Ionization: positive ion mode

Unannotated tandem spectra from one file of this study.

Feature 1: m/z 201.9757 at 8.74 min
114.9564 89
160.9492 44
178.9598 100
201.9761 52

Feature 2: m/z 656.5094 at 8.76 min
656.5094 100

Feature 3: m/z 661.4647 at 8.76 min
661.4647 100

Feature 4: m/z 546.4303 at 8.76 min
150.0550 56
546.4303 100

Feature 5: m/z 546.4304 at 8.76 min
546.4304 100

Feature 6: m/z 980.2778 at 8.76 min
149.0449 13
221.0845 14
225.0430 12
239.0951 15
299.0617 34
355.0699 28
359.0285 16
429.0887 35
503.1073 21
980.2772 100

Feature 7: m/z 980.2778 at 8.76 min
299.0618 35
980.2779 100

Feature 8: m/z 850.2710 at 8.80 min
848.2711 100
850.2706 70

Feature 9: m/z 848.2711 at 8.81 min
848.2711 100

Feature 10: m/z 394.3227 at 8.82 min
251.1796 100
376.3124 97
394.3222 54

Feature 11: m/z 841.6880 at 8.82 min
841.6882 100

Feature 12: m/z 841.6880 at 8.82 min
93.5219 5
841.6892 100

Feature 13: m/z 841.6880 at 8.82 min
841.6898 100

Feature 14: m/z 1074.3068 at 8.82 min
1072.3079 99
1074.3069 100

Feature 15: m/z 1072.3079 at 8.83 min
225.0430 17
281.0510 19
285.0099 37
299.0619 40
355.0699 100
359.0284 33
371.1013 84
429.0887 52
445.1200 45
1072.3142 51

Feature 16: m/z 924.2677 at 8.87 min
924.2679 100

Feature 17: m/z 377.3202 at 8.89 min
359.3421 99
377.3188 100

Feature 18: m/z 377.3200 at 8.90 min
57.0699 9
69.0699 39
83.0855 12
251.1799 9
377.3163 100

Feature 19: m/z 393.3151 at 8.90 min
173.0961 46
393.3152 100

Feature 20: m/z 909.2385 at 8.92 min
908.2380 100
909.2385 87

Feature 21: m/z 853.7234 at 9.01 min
853.7233 100

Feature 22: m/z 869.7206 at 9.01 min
869.7206 100

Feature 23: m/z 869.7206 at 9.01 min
96.6365 5
869.7182 100

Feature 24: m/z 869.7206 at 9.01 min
96.6364 5
869.7177 100

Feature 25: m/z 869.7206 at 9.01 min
96.6365 5
869.7173 100

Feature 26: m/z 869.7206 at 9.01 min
96.6363 4
869.7159 100

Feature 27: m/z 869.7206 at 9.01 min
96.6364 4
869.7163 100

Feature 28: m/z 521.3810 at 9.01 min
521.3810 100

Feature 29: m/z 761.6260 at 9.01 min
761.6260 100

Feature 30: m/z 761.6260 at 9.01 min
84.6259 5
95.0855 1
505.3860 1
761.6269 100

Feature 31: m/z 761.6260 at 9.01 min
84.6260 5
761.6283 100

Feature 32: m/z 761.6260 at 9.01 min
761.6292 100

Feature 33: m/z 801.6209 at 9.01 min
801.6208 100

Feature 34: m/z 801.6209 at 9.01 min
89.0699 5
801.6212 100

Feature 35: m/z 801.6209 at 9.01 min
801.6204 100

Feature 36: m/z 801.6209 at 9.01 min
801.6188 100

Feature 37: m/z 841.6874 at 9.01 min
841.6879 100

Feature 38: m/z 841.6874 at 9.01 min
841.6906 100

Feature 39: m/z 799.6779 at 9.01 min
95.0855 1
109.1011 1
517.4222 1
543.4366 1
599.5018 1
799.6782 100

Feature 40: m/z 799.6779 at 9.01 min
88.8540 5
95.0856 1
543.4368 1
799.6782 100

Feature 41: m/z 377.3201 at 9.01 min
377.3201 100

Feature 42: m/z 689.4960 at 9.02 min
689.4960 100

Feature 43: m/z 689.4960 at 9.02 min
109.1011 2
195.0995 1
405.2242 2
495.4049 1
517.3859 2
689.4958 100

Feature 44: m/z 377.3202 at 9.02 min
157.1013 11
159.1168 9
359.3419 9
377.3173 100

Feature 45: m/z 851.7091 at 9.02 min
851.7091 100

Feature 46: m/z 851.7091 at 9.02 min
94.6353 5
851.7092 100

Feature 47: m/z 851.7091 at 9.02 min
94.6354 5
851.7093 100

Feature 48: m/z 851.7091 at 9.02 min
94.6354 5
851.7096 100

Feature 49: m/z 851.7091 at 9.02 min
94.6353 5
851.7094 100

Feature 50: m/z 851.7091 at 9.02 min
851.7095 100

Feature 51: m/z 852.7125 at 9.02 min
94.7468 5
852.7126 100

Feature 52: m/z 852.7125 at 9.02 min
94.7469 5
852.7129 100

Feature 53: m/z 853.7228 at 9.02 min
94.8592 5
853.7224 100

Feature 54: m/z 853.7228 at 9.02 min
94.8590 5
853.7220 100

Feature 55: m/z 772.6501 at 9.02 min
772.6502 100

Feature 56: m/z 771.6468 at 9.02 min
85.7393 5
771.6465 100

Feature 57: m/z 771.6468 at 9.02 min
85.7394 5
771.6469 100

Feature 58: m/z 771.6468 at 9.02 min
771.6467 100

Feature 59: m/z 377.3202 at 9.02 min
359.3421 100

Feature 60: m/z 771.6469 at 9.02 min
771.6469 100

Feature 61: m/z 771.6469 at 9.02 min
85.7394 4
771.6445 100

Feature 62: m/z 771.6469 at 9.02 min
771.6457 100

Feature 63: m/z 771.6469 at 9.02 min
771.6457 100

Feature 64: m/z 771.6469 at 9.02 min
771.6450 100

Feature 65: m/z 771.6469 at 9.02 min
771.6472 100

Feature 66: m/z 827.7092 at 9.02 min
827.7092 100

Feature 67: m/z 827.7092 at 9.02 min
91.9686 5
95.0854 2
571.4686 4
827.7094 100

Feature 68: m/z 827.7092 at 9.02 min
827.7099 100

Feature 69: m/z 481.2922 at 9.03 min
355.2246 27
481.2923 100

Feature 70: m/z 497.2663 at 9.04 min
497.2683 100

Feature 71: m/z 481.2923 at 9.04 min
355.2242 39
481.2922 100

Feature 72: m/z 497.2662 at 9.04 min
497.2689 100

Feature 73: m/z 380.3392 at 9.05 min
380.3391 100

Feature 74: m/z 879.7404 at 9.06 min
879.7404 100

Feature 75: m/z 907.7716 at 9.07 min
907.7717 100

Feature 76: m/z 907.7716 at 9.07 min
100.8647 5
907.7723 100

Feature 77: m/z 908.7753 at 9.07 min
95.0854 1
100.9762 5
101.0883 1
625.5179 1
626.5196 1
908.7751 100

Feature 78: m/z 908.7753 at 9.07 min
100.9761 5
908.7751 100

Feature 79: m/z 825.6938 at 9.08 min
825.6938 100

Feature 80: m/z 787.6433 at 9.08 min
86.0964 7
124.9999 5
184.0734 21
787.6406 100

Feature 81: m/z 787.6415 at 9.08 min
787.6416 100

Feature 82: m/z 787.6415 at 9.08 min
95.0854 1
533.4186 1
787.6420 100

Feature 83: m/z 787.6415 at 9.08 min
87.5166 5
787.6417 100

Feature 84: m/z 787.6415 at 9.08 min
87.5166 5
787.6421 100

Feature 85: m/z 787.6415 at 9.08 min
787.6423 100

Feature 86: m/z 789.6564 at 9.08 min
789.6561 100

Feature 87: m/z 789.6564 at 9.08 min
87.7405 5
789.6566 100

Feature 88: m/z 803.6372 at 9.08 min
803.6375 100

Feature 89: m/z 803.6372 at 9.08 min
89.2936 4
337.2349 1
803.6332 100

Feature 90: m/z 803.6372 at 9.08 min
89.2937 5
803.6344 100

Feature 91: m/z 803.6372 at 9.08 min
803.6329 100

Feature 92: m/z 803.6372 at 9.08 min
803.6345 100

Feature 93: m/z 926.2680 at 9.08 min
924.2690 100
926.2680 73

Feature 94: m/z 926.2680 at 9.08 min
925.7603 100
926.7652 45

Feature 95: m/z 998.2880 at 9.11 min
998.2882 100

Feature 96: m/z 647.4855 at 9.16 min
647.4855 100

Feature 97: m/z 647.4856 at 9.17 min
647.4852 100

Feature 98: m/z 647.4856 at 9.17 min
71.9434 5
337.2354 1
587.4653 2
647.4860 100

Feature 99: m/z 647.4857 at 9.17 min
71.9434 5
337.2350 1
587.4640 3
647.4854 100

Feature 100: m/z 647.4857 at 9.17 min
647.4860 100
